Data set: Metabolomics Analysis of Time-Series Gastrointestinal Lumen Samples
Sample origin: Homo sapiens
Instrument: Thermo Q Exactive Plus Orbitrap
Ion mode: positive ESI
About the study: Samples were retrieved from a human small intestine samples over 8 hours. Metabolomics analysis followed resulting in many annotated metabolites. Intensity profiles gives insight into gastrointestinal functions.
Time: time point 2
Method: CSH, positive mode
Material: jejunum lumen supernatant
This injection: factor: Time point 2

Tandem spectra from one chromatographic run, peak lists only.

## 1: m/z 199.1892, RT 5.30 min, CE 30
strong (>30%): 199.1894
weak (<5%): 74.0969

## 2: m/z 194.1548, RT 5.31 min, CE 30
strong (>30%): 194.1546
weak (<5%): 98.0603 135.0444

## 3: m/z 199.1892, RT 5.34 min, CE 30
strong (>30%): 199.1894
weak (<5%): 74.0965

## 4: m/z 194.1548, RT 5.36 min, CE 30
strong (>30%): 194.1546
weak (<5%): 98.0604 135.0444

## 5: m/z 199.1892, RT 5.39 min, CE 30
strong (>30%): 199.1893
weak (<5%): 74.0967 83.0857

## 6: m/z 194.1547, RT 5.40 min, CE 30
strong (>30%): 194.1546
weak (<5%): 98.0602 135.0445

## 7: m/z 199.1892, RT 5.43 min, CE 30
strong (>30%): 199.1894
weak (<5%): 74.0965 83.0857 196.9982

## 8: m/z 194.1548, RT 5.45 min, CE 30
strong (>30%): 194.1546
weak (<5%): 98.0604 135.0446

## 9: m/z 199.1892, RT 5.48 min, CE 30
strong (>30%): 199.1894
weak (<5%): 74.0966

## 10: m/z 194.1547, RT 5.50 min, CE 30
strong (>30%): 194.1546
weak (<5%): 98.0604 135.0445

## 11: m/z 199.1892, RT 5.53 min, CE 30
strong (>30%): 199.1893
weak (<5%): 74.0966 83.0856 100.0761

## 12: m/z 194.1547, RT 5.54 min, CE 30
strong (>30%): 194.1546
weak (<5%): 98.0602 104.0706 135.0444

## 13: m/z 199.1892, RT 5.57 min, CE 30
strong (>30%): 199.1894
weak (<5%): 74.0966

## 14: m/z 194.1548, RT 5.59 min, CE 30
strong (>30%): 194.1546
weak (<5%): 98.0601 135.0445

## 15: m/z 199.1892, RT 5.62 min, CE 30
strong (>30%): 199.1894
weak (<5%): 74.0965 83.0855 196.9110

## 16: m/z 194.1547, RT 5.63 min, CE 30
strong (>30%): 194.1546
weak (<5%): 98.0602 135.0443

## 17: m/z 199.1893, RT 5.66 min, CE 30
strong (>30%): 199.1893
weak (<5%): 74.0967 100.0758 196.9224

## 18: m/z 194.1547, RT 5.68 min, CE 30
strong (>30%): 194.1546
weak (<5%): 98.0601 135.0443

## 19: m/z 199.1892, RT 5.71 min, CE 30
strong (>30%): 199.1893
weak (<5%): 74.0966 196.9217

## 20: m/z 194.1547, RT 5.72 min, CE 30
strong (>30%): 194.1545
weak (<5%): 98.0601 135.0445

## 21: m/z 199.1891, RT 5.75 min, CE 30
strong (>30%): 199.1893
weak (<5%): 74.0966 196.9029

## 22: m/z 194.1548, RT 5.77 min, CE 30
strong (>30%): 194.1546
weak (<5%): 98.0602 135.0444

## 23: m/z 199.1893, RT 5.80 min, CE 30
strong (>30%): 199.1893
weak (<5%): 74.0965

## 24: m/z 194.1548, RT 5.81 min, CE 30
strong (>30%): 194.1546
weak (<5%): 98.0602 135.0445

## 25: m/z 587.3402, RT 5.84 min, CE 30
strong (>30%): 587.3400
weak (<5%): 156.7997 201.0366 375.8539

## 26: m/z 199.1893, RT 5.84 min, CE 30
strong (>30%): 199.1894
weak (<5%): 74.0966 83.0858 196.9160

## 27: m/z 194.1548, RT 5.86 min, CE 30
strong (>30%): 194.1546
weak (<5%): 98.0603 135.0445

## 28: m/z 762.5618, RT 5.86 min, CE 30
strong (>30%): 88.1124

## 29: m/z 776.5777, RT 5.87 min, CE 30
strong (>30%): 102.1281

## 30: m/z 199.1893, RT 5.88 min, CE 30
strong (>30%): 199.1893
weak (<5%): 74.0966 83.0857 100.0759

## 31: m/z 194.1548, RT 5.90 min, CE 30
strong (>30%): 194.1546
weak (<5%): 98.0604 135.0445

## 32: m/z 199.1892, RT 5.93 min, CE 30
strong (>30%): 199.1893
weak (<5%): 74.0967 83.0858

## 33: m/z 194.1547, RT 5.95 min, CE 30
strong (>30%): 194.1546
weak (<5%): 98.0603 135.0445

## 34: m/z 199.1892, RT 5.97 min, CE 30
strong (>30%): 199.1893
weak (<5%): 74.0965 83.0858 100.0761

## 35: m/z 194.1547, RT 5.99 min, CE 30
strong (>30%): 194.1546
weak (<5%): 98.0604 135.0445

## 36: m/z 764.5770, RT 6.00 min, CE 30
strong (>30%): 102.1280

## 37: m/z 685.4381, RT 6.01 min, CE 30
strong (>30%): 685.4373
weak (<5%): 670.4160

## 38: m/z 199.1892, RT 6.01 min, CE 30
strong (>30%): 199.1894
weak (<5%): 74.0965

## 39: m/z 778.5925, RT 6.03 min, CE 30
strong (>30%): 116.1437
medium (5-30%): 74.0966

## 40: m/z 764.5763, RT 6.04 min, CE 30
strong (>30%): 102.1280

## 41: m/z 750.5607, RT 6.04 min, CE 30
strong (>30%): 88.1124

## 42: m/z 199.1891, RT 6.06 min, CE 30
strong (>30%): 199.1893
weak (<5%): 74.0969 100.0759

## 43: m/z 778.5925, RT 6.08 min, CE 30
strong (>30%): 116.1438
medium (5-30%): 74.0967

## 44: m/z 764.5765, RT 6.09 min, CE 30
strong (>30%): 102.1280

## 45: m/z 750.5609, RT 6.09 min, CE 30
strong (>30%): 88.1124

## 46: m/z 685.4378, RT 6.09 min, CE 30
strong (>30%): 685.4375
weak (<5%): 670.4094

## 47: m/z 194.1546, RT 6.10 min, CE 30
strong (>30%): 194.1546
weak (<5%): 98.0602 135.0444

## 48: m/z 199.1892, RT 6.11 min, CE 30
strong (>30%): 199.1894
weak (<5%): 74.0965

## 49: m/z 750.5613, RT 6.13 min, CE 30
strong (>30%): 88.1124

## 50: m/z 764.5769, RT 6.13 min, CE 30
strong (>30%): 102.1281

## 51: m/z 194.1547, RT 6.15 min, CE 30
strong (>30%): 194.1546
weak (<5%): 98.0602 135.0445

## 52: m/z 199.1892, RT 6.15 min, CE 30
strong (>30%): 199.1894
weak (<5%): 74.0966

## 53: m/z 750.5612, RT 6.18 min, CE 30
strong (>30%): 88.1123

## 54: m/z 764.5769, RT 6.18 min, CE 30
strong (>30%): 102.1281

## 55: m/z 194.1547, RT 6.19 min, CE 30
strong (>30%): 194.1545
weak (<5%): 98.0601 135.0444

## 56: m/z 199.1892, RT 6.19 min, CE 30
strong (>30%): 199.1893
weak (<5%): 74.0966 83.0856

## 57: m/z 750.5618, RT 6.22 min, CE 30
strong (>30%): 88.1124

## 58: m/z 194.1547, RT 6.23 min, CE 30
strong (>30%): 194.1545
weak (<5%): 98.0603 135.0443

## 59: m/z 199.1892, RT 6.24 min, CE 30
strong (>30%): 199.1893
weak (<5%): 74.0965

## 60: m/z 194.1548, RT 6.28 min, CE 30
strong (>30%): 194.1546
weak (<5%): 135.0444

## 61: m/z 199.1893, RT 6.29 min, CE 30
strong (>30%): 199.1894
weak (<5%): 74.0966 100.0758

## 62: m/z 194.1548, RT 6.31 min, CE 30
strong (>30%): 194.1546
weak (<5%): 98.0605 135.0446

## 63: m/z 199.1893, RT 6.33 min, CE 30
strong (>30%): 199.1894
weak (<5%): 74.0965
